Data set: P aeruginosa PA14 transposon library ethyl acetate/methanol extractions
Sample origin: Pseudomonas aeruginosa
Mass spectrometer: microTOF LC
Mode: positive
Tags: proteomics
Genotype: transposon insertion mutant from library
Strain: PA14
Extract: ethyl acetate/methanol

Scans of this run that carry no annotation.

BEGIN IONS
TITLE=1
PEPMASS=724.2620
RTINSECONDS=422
333.0299 4
349.0580 4
359.0493 4
399.0750 7
415.1063 8
417.1225 5
421.0080 4
627.1725 5
667.2076 12
668.1861 5
683.2365 100
684.2322 26
685.2348 29
686.2394 9
END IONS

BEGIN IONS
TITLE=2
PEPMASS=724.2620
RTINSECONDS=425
211.0939 3
271.1979 3
333.0433 3
335.1508 4
349.0548 5
359.0458 3
369.1256 3
381.0696 5
383.0631 3
397.0996 3
399.0854 4
403.0949 4
415.1079 11
417.1304 3
433.1129 4
434.1339 3
479.0645 3
550.2187 3
627.1840 3
667.2087 9
668.2170 6
683.2414 100
684.2468 29
685.2429 53
686.2404 8
687.2401 5
END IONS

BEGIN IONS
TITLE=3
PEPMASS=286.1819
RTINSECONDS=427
95.0531 2
130.0724 4
132.0467 2
143.0788 3
146.0599 11
147.0748 8
154.0693 2
155.0769 2
156.0866 2
158.0598 4
159.0689 3
162.0594 2
174.0559 12
175.0657 49
176.0664 6
184.0780 4
185.0686 3
186.0582 65
187.0571 12
188.0707 25
189.0708 4
198.0985 5
200.0728 8
202.0880 8
214.1036 2
228.1104 2
284.2179 3
286.1839 100
END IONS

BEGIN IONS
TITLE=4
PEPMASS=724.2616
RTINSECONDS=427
223.0544 6
242.2038 4
253.0968 3
263.0759 3
288.1970 4
359.0483 5
360.0546 4
367.0779 3
401.0870 4
416.1193 3
417.1130 3
434.1136 5
479.0557 3
627.1705 7
629.1389 4
667.2020 11
668.2197 5
669.2169 5
683.2406 100
684.2418 25
685.2369 42
686.2408 8
END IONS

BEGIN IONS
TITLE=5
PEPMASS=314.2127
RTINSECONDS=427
146.0660 20
147.0638 5
155.1325 4
159.0743 7
162.0676 4
165.9695 6
169.0880 4
172.1017 6
174.0537 17
175.0683 30
176.0627 5
184.0767 5
186.0585 9
188.0750 12
189.0741 20
192.0658 4
198.0867 6
200.0714 8
284.1964 5
294.2011 7
311.0430 4
314.2160 100
END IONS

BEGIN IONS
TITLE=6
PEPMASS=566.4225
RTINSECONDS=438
77.0504 9
93.0743 5
107.0739 6
109.1016 5
163.0497 7
198.1003 4
245.1872 5
269.1613 7
274.1727 7
286.1793 100
287.1855 15
288.1934 17
289.2021 5
298.3462 6
314.2128 9
315.2140 6
390.8565 5
563.3839 3
END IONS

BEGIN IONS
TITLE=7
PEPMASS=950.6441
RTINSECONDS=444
286.1820 93
287.1855 17
288.1977 100
289.2007 13
END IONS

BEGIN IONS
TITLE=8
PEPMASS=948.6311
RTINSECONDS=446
286.1813 100
287.1829 23
288.1982 73
289.1999 9
END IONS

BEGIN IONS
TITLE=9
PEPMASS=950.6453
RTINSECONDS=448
286.1814 100
287.1854 15
288.1967 81
289.1998 14
END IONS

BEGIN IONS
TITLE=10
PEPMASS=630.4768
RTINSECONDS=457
95.0836 7
121.0705 10
137.1108 7
144.0784 11
158.0588 13
160.1330 7
161.1348 10
180.1447 7
190.1262 7
258.1807 12
272.2051 19
281.1763 12
282.1894 73
283.1898 12
284.1947 7
300.1970 100
301.2083 23
302.1884 7
310.2210 7
313.2767 30
319.2105 7
326.2643 7
356.2203 21
367.2804 7
374.2335 28
427.2149 9
537.4318 7
612.4650 7
END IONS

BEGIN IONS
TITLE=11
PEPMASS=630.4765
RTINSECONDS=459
81.0736 7
94.0669 7
120.0485 8
121.0563 9
132.0823 11
171.1068 11
177.1711 8
179.1449 15
216.1306 7
246.1062 10
247.8994 9
254.1912 9
255.1983 7
268.2000 8
281.1712 7
282.1917 30
283.1919 11
299.2055 8
300.1968 100
301.1953 9
313.2744 12
318.2128 12
338.2421 7
374.2386 12
504.3215 9
538.4242 7
540.4016 7
627.4609 10
END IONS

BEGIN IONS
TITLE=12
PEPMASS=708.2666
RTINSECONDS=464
299.0301 5
301.0247 4
317.0369 6
333.0528 8
335.0561 7
345.0411 4
367.0732 5
383.0853 13
385.0842 4
399.0935 3
415.1054 5
417.1189 7
419.1253 3
433.1216 5
445.0439 4
479.0675 3
595.1305 3
613.1912 3
651.2153 14
652.2219 5
653.1982 6
667.2384 100
668.2411 35
669.2348 39
670.2379 20
671.2179 5
685.2426 9
708.2585 4
END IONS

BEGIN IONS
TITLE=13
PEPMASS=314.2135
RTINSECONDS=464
146.0694 5
147.0694 4
150.0300 4
162.0506 3
168.0858 9
172.0926 6
174.0521 15
175.0626 26
176.0683 15
184.0759 10
186.0555 11
187.0715 4
188.0726 22
189.0735 5
196.0785 8
198.0919 4
199.0800 4
200.0695 10
201.0815 4
202.0894 12
210.0924 7
226.1018 5
242.1135 4
269.2144 3
296.2150 7
297.2141 3
312.1830 9
314.2134 100
END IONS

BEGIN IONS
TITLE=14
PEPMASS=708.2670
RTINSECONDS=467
165.0584 9
187.0627 8
286.1755 7
315.0450 7
316.0494 8
317.0530 7
333.0500 9
349.0664 6
383.1144 7
399.1249 9
405.3297 7
415.1201 7
419.1120 7
423.2063 7
463.0613 7
479.3881 7
533.2108 7
540.3436 11
620.8521 9
651.2108 12
652.2200 9
654.2125 7
660.7665 7
667.2410 100
668.2439 30
669.2444 50
670.2430 9
685.2268 15
END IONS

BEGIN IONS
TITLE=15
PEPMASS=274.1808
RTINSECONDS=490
112.0495 12
132.0519 9
146.0609 39
147.0685 7
159.0726 23
169.9649 7
172.0763 17
174.0695 8
175.0639 73
176.0651 18
178.0444 8
185.1302 9
188.0705 24
190.0715 9
191.0305 15
200.0955 8
202.0837 11
211.1167 10
212.0237 9
236.0494 7
261.1360 6
272.1977 100
END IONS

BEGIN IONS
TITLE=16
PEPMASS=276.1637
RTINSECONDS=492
122.1026 8
133.0427 9
144.0772 7
146.0655 8
146.9991 5
147.0648 6
161.0444 7
174.0571 8
175.0603 49
188.0715 29
189.0713 17
190.0806 7
202.0840 7
226.1186 6
237.0792 6
242.1209 6
257.1757 6
258.1537 7
273.2005 7
274.1777 100
END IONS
